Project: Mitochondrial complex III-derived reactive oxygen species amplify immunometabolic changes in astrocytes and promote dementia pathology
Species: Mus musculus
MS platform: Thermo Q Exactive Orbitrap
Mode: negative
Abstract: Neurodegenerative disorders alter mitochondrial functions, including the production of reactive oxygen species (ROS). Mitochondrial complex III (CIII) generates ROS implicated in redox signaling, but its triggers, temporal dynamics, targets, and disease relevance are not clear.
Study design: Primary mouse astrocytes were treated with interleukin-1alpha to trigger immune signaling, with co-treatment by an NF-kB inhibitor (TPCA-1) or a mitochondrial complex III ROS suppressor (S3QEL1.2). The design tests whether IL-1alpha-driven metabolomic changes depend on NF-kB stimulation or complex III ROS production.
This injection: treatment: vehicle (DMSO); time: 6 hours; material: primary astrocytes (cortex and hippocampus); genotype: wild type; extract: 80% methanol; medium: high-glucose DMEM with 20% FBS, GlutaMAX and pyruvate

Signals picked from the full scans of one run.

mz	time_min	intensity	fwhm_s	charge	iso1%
149.045	10.12	1.8e6	19	1	7
72.009	10.12	1.1e6	9	-	-
125.024	10.12	7.8e5	38	-	-
295.102	10.12	6.6e5	11	-	-
331.113	10.12	5.9e5	12	-	-
225.061	10.12	5.2e5	37	-	-
200.041	10.12	4.5e5	18	-	-
95.014	10.12	4.3e5	39	-	-
179.056	10.14	4.4e7	37	1	7
89.024	10.14	1.8e7	11	1	3
101.024	10.14	6.4e6	29	-	-
366.108	10.14	5.2e6	37	-	-
71.014	10.14	3.3e6	27	1	4
268.103	10.14	2.4e6	12	1	11
131.035	10.14	2.4e6	15	1	6
287.052	10.14	9.4e5	14	1	11
277.033	10.14	5.4e5	20	-	-
88.004	10.14	4.7e5	13	-	-
161.045	10.16	7.5e6	31	1	8
547.168	10.16	2.5e6	20	1	22
236.065	10.16	8.1e5	13	1	10
85.029	10.16	8.1e5	33	-	-
546.172	10.16	6.5e5	20	-	-
230.052	10.16	5.1e5	16	1	12
154.057	10.16	4.2e5	5	-	-
88.040	10.18	1.8e7	9	1	4
245.043	10.18	6.3e6	9	1	8
122.025	10.18	4.1e5	37	-	-
116.928	10.19	1.1e6	15	-	-
124.007	10.21	3.0e6	4	-	-
124.040	10.21	5.6e5	75	-	-
194.049	10.21	5.5e5	11	-	-
288.076	10.23	1.8e7	9	1	9
108.012	10.23	1.2e7	11	1	2
165.040	10.23	1.7e6	12	1	5
285.064	10.23	4.3e5	9	-	-
167.021	10.25	1.1e7	12	1	5
221.066	10.25	1.5e6	34	1	10
190.015	10.25	8.8e5	10	-	-
182.032	10.27	9.5e5	11	-	-
239.014	10.27	4.8e5	7	-	-
335.049	10.29	5.2e5	8	-	-
304.070	10.31	3.0e6	6	1	10
325.125	10.31	1.1e6	6	1	12
255.009	10.31	6.4e5	6	-	-
292.035	10.33	2.4e6	6	1	7
155.002	10.33	1.8e6	13	-	-
127.051	10.33	5.7e5	5	-	-
128.035	10.35	1.8e6	18	-	-
271.004	10.37	2.9e6	18	1	5
413.134	10.37	5.1e5	5	-	-
417.060	10.37	4.1e5	5	-	-
215.033	10.39	1.8e8	6	1	7
96.970	10.39	9.5e6	6	-	-
249.022	10.39	6.5e6	13	-	-
98.967	10.39	3.1e6	5	-	-
181.966	10.39	1.8e6	21	-	-
209.934	10.39	1.5e6	4	-	-
79.957	10.39	8.7e5	5	-	-
126.011	10.39	7.9e5	8	-	-
211.931	10.39	5.6e5	4	-	-
347.074	10.39	4.9e5	7	-	-
361.007	10.39	4.5e5	5	-	-
280.103	10.41	4.5e6	12	1	13
319.006	10.41	1.5e6	6	1	13
250.093	10.41	1.0e6	11	-	-
160.061	10.41	6.3e5	13	-	-
201.935	10.41	5.9e5	5	-	-
183.963	10.41	5.0e5	21	-	-
378.098	10.41	4.6e5	12	1	40
364.118	10.41	4.3e5	9	-	-
131.890	10.43	2.4e6	7	-	-
133.887	10.43	8.1e5	8	-	-
219.927	10.43	6.0e5	12	-	-
193.979	10.45	6.2e5	18	-	-
87.972	10.45	5.7e5	9	-	-
123.970	10.45	4.1e5	11	-	-
145.066	10.47	2.8e6	15	-	-
125.007	10.47	2.0e6	12	-	-
152.936	10.47	1.0e6	36	1	15
140.976	10.47	1.0e6	16	-	-
142.973	10.47	9.0e5	19	-	-
125.004	10.47	8.3e5	12	-	-
195.976	10.47	7.7e5	18	-	-
217.930	10.47	6.4e5	12	-	-
251.017	10.47	5.9e5	14	-	-
89.970	10.47	4.7e5	16	-	-
124.007	10.49	2.5e8	12	1	0
288.120	10.49	1.3e7	13	1	12
125.010	10.49	5.7e6	13	-	-
112.999	10.49	1.4e6	43	-	-
79.957	10.49	1.4e6	6	-	-
94.925	10.49	1.2e6	11	-	-
70.946	10.49	9.8e5	20	-	-
197.973	10.49	4.8e5	13	-	-
145.062	10.51	6.1e8	13	1	6
127.051	10.51	1.9e7	13	1	6
181.038	10.51	1.5e7	13	1	5
176.056	10.51	5.7e6	14	1	8
146.059	10.51	4.8e6	12	1	5
96.970	10.51	3.2e6	9	-	-
72.943	10.51	1.3e6	20	-	-
396.005	10.51	8.3e5	15	-	-
87.009	10.51	7.6e5	54	-	-
290.088	10.51	5.0e5	14	-	-
112.985	10.51	4.6e5	28	-	-
197.022	10.51	4.6e5	22	-	-
308.098	10.53	1.9e7	12	1	12
128.035	10.53	1.0e7	19	1	7
125.035	10.53	1.6e6	13	-	-
109.041	10.53	1.1e6	11	-	-
158.046	10.53	9.6e5	15	-	-
101.072	10.53	5.3e5	13	-	-
199.001	10.53	4.2e5	11	-	-
145.057	10.55	4.0e6	13	-	-
238.984	10.55	3.6e6	16	1	13
92.928	10.55	1.5e6	12	-	-
145.015	10.55	1.1e6	12	-	-
94.990	10.55	1.1e6	18	-	-
331.071	10.55	7.4e5	12	1	13
344.075	10.55	6.9e5	13	1	13
275.054	10.57	1.1e6	13	-	-
145.052	10.57	1.1e6	11	-	-
242.979	10.57	5.9e5	18	-	-
258.921	10.59	8.5e5	28	-	-
251.945	10.59	4.4e5	31	-	-
198.954	10.61	2.1e6	28	-	-
226.986	10.61	4.4e5	9	-	-
128.010	10.61	4.4e5	72	-	-
78.919	10.63	1.2e6	6	-	-
96.987	10.63	4.4e5	25	-	-
224.988	10.63	4.3e5	8	-	-
130.889	10.65	2.3e7	28	-	-
128.892	10.65	2.0e7	28	1	13
132.886	10.67	9.6e6	28	1	9
80.917	10.67	1.4e6	17	-	-
131.046	10.73	3.4e6	6	-	-
131.890	10.73	2.5e6	21	-	-
138.875	10.75	4.9e5	14	-	-
276.931	10.76	5.6e5	29	-	-
330.919	10.78	2.1e6	29	1	25
252.941	10.78	1.6e6	31	-	-
698.078	10.78	1.3e6	12	1	24
540.053	10.78	8.6e5	12	1	19
576.030	10.78	7.0e5	11	1	17
329.922	10.78	5.5e5	29	-	-
104.035	10.80	1.4e7	4	-	-
131.046	10.80	4.5e6	7	1	5
94.925	10.80	2.6e6	21	-	-
176.981	10.80	7.7e5	53	-	-
190.892	10.80	7.3e5	17	1	13
254.938	10.80	6.6e5	31	-	-
155.911	10.80	5.2e5	18	-	-
264.109	10.80	4.8e5	9	-	-
195.051	10.82	1.4e7	13	1	6
92.928	10.82	3.6e6	18	-	-
161.057	10.82	2.7e6	12	1	5
132.946	10.82	1.4e6	17	-	-
162.842	10.82	8.6e5	31	-	-
164.839	10.82	7.9e5	32	-	-
234.931	10.82	5.1e5	31	-	-
134.943	10.82	5.0e5	14	-	-
96.922	10.82	4.6e5	17	-	-
116.046	10.82	4.4e5	9	-	-
154.062	10.84	1.1e7	12	-	-
225.099	10.84	3.5e6	11	1	10
312.908	10.84	1.5e6	33	1	22
307.971	10.84	1.4e6	9	1	14
174.947	10.84	7.5e5	14	-	-
299.024	10.84	4.3e5	11	-	-
167.947	10.84	4.1e5	9	-	-
165.040	10.86	3.1e6	7	1	6
318.076	10.86	1.0e6	9	1	13
172.958	10.86	7.1e5	35	-	-
148.061	10.86	5.5e5	12	-	-
214.048	10.88	2.5e7	12	1	6
96.970	10.88	1.2e7	9	1	1
307.114	10.88	1.2e7	12	1	12
134.895	10.88	4.2e6	27	-	-
343.091	10.88	1.3e6	9	1	14
282.065	10.88	1.2e6	14	1	11
187.072	10.88	9.9e5	11	1	8
104.031	10.88	6.6e5	6	-	-
208.934	10.90	1.7e7	11	-	-
210.931	10.90	7.1e6	9	-	-
160.061	10.90	2.5e6	7	1	6
209.934	10.90	1.7e6	11	1	10
136.891	10.90	1.4e6	27	-	-
272.007	10.90	1.3e6	11	1	6
318.042	10.90	1.1e6	12	1	11
286.912	10.90	8.9e5	11	-	-
84.951	10.90	8.3e5	17	-	-
131.082	10.90	7.4e5	5	-	-
212.928	10.90	5.1e5	9	-	-
288.909	10.90	4.4e5	9	-	-
104.035	10.92	1.3e8	9	1	0
74.025	10.92	3.7e6	11	1	2
140.012	10.92	2.2e6	9	-	-
82.954	10.92	2.2e6	18	-	-
89.024	10.92	2.2e6	124	-	-
72.009	10.92	1.7e6	9	-	-
197.958	10.92	1.4e6	12	1	13
305.045	10.92	8.8e5	17	-	-
142.009	10.92	8.7e5	9	-	-
135.895	10.92	5.0e5	29	-	-
96.970	10.94	1.2e7	7	1	1
377.085	10.94	3.8e6	12	1	13
92.928	10.94	1.8e6	8	-	-
270.065	10.94	9.6e5	10	-	-
122.025	10.94	4.4e5	50	-	-
105.038	10.96	4.5e6	9	-	-
161.994	10.96	8.4e5	10	-	-
217.063	10.98	1.8e6	10	1	7
116.035	10.98	5.6e5	20	-	-
267.024	10.98	5.5e5	8	1	13
216.067	10.98	4.5e5	10	-	-
236.077	11.00	1.4e6	12	1	9
130.957	11.00	1.0e6	10	-	-
174.088	11.04	7.2e6	11	1	7
131.082	11.04	2.1e6	11	1	5
155.002	11.04	1.1e6	15	-	-
210.065	11.04	1.0e6	11	1	7
88.004	11.04	7.6e5	52	-	-
124.040	11.06	6.0e5	23	-	-
146.046	11.08	3.6e6	6	1	6
249.055	11.08	6.7e5	12	1	9
218.035	11.10	6.6e6	12	1	6
266.088	11.10	1.4e6	14	1	11
274.104	11.12	6.2e5	11	1	13
168.043	11.14	1.3e7	13	1	4
242.080	11.16	1.8e7	12	1	7
228.064	11.16	5.1e5	12	1	6
489.142	11.20	8.7e5	14	1	15
306.091	11.20	7.7e5	14	1	12
112.999	11.22	8.9e5	387	-	-
306.076	11.24	1.1e8	18	1	11
390.038	11.24	7.8e5	12	1	12
248.033	11.24	4.7e5	15	1	12
130.087	11.24	4.4e5	36	-	-
272.089	11.26	5.7e5	18	1	11
796.226	11.26	5.1e5	12	1	34
613.160	11.28	1.6e6	11	1	23
88.004	11.28	7.0e5	12	-	-
127.015	11.28	5.0e5	293	-	-
141.017	11.30	1.7e6	26	-	-
155.002	11.30	1.5e6	17	1	3
403.059	11.32	4.5e5	17	-	-
146.046	11.34	3.6e7	5	-	-
328.058	11.34	8.8e5	23	1	11
324.093	11.34	6.3e5	14	1	12
304.115	11.36	5.9e6	12	1	13
160.061	11.36	4.3e5	7	-	-
146.046	11.40	1.2e8	5	-	-
247.093	11.42	5.6e6	12	1	10
88.004	11.44	6.9e5	375	-	-
146.046	11.46	1.5e8	8	1	6
128.035	11.46	1.1e7	15	1	5
102.056	11.46	3.6e6	12	1	5
122.025	11.46	4.5e5	14	-	-
315.081	11.48	1.4e6	11	1	11
315.068	11.48	8.0e5	12	1	20
245.971	11.48	7.5e5	13	-	-
183.970	11.48	5.8e5	12	-	-
147.043	11.48	5.7e5	13	-	-
229.083	11.48	4.4e5	13	1	9
166.018	11.50	8.7e5	12	1	6
146.051	11.50	8.2e5	13	-	-
286.060	11.52	1.1e7	12	1	8
119.035	11.52	2.7e6	66	-	-
329.096	11.56	5.7e5	8	1	10
329.084	11.56	5.1e5	10	1	23
160.061	11.58	3.4e7	11	1	7
116.072	11.58	6.4e5	14	1	6
155.002	11.60	1.5e6	20	-	-
142.051	11.60	1.3e6	24	-	-
218.067	11.60	7.0e5	11	1	9
182.043	11.60	4.2e5	12	-	-
132.030	11.68	5.5e7	16	1	0
133.033	11.68	2.5e6	16	1	2
231.062	11.68	6.6e5	13	1	10
141.017	11.70	1.7e6	6	-	-
110.985	11.70	1.1e6	13	-	-
88.040	11.70	9.3e5	30	1	4
115.004	11.70	7.4e5	17	-	-
287.049	11.70	6.2e5	9	-	-
114.020	11.72	5.2e5	48	-	-
121.029	11.74	4.2e5	406	-	-
188.056	11.76	1.8e6	13	1	7
194.906	11.76	1.8e6	38	-	-
261.072	11.76	8.3e5	12	1	11
165.019	11.78	4.5e5	21	1	8
201.025	11.82	4.5e6	81	1	10
161.045	11.82	3.0e6	15	1	7
273.038	11.84	1.4e7	13	1	8
155.002	11.86	1.5e6	17	-	-
116.928	11.86	1.0e6	22	-	-
208.934	11.86	9.8e5	16	-	-
266.014	11.86	8.0e5	16	1	6
162.041	11.88	1.1e7	15	1	6
144.030	11.88	4.0e6	15	1	6
141.017	11.88	2.3e6	28	-	-
215.033	11.90	3.7e7	12	1	7
350.089	11.90	9.5e5	13	1	12
278.981	11.90	6.9e5	16	1	12
203.023	11.90	6.0e5	79	1	9
242.052	11.90	5.0e5	16	-	-
239.077	11.92	3.5e7	15	1	9
179.056	11.92	2.7e7	15	1	7
225.061	11.92	8.6e5	15	1	8
140.012	11.94	7.4e6	15	-	-
367.105	11.94	3.0e6	13	1	13
366.108	11.94	7.4e5	13	-	-
203.067	11.94	6.9e5	20	1	11
222.015	11.94	5.0e5	12	-	-
275.125	11.96	1.2e6	11	1	12
283.029	11.96	9.6e5	22	1	10
320.075	11.96	7.8e5	11	1	10
171.006	11.98	8.7e6	13	1	3
196.072	12.00	9.7e5	10	1	8
258.038	12.00	8.2e5	13	1	8
155.002	12.02	1.5e6	23	-	-
78.959	12.02	9.7e5	10	-	-
233.078	12.02	8.7e5	13	1	9
361.007	12.02	6.9e5	21	1	13
290.099	12.02	6.1e5	10	1	10
95.976	12.02	4.3e5	49	-	-
174.041	12.05	2.9e7	10	1	7
248.983	12.05	1.1e6	10	-	-
130.051	12.05	7.5e5	13	1	5
221.060	12.07	7.8e5	12	1	8
131.035	12.09	1.1e6	17	-	-
468.129	12.09	5.9e5	11	1	18
291.083	12.11	5.0e5	6	1	9
177.040	12.11	4.2e5	410	-	-
210.028	12.13	1.8e7	11	1	4
421.064	12.13	1.9e6	10	1	8
192.018	12.13	1.8e6	11	1	5
78.959	12.13	1.7e6	10	-	-
426.022	12.13	8.6e5	13	1	11
232.010	12.13	6.2e5	15	-	-
632.100	12.13	5.2e5	7	1	15
120.981	12.13	4.3e5	11	-	-
96.969	12.15	3.6e6	16	-	-
119.035	12.17	2.6e6	36	-	-
613.139	12.19	3.0e6	12	1	21
260.023	12.21	4.1e5	18	1	11
246.968	12.23	4.7e5	9	-	-
302.533	12.25	1.6e6	11	2	21
247.039	12.25	4.7e5	11	1	8
606.074	12.27	2.0e7	10	1	19
333.059	12.27	8.9e5	7	1	9
115.040	12.27	7.7e5	99	-	-
338.988	12.27	5.9e5	7	1	6
159.030	12.29	5.2e6	10	1	7
168.991	12.29	2.2e6	11	1	4
266.967	12.31	2.9e6	5	-	-
405.982	12.31	5.7e5	8	-	-
197.894	12.31	5.0e5	8	-	-
117.019	12.33	4.0e6	4	-	-
229.011	12.33	2.4e6	10	1	7
326.988	12.33	1.6e6	12	-	-
141.017	12.33	1.4e6	23	-	-
402.994	12.33	1.3e6	6	-	-
98.974	12.33	1.2e6	4	-	-
132.946	12.33	1.2e6	4	-	-
308.005	12.35	5.8e5	8	-	-
147.030	12.37	3.2e6	6	1	6
191.020	12.37	2.6e6	27	-	-
254.913	12.37	8.9e5	28	-	-
96.964	12.37	4.1e5	17	-	-
117.019	12.39	8.0e6	8	1	4
174.947	12.39	3.2e6	27	-	-
194.955	12.39	2.5e6	11	-	-
176.928	12.39	1.5e6	10	-	-
176.929	12.39	1.4e6	17	-	-
134.943	12.39	1.2e6	18	-	-
176.943	12.39	9.3e5	14	-	-
292.938	12.39	5.4e5	14	-	-
132.946	12.41	3.2e6	16	-	-
158.925	12.41	2.8e6	17	-	-
488.876	12.41	1.8e6	17	-	-
216.928	12.41	1.2e6	29	-	-
129.019	12.41	7.8e5	12	-	-
122.025	12.41	4.9e5	57	-	-
684.831	12.41	4.8e5	19	-	-
97.974	12.41	4.8e5	19	-	-
194.946	12.43	5.1e8	17	1	0
96.969	12.43	2.8e8	12	1	0
176.936	12.43	2.0e8	17	1	0
292.923	12.43	1.0e8	16	1	1
390.900	12.43	9.8e6	14	-	-
314.905	12.43	1.5e6	47	-	-
412.869	12.43	1.3e6	18	1	15
398.886	12.43	8.8e5	30	-	-
586.853	12.43	7.4e5	23	-	-
276.936	12.43	6.2e5	21	-	-
78.959	12.45	2.0e7	13	-	-
238.981	12.45	8.3e5	33	-	-
156.990	12.45	6.7e5	19	-	-
314.892	12.45	4.8e5	16	-	-
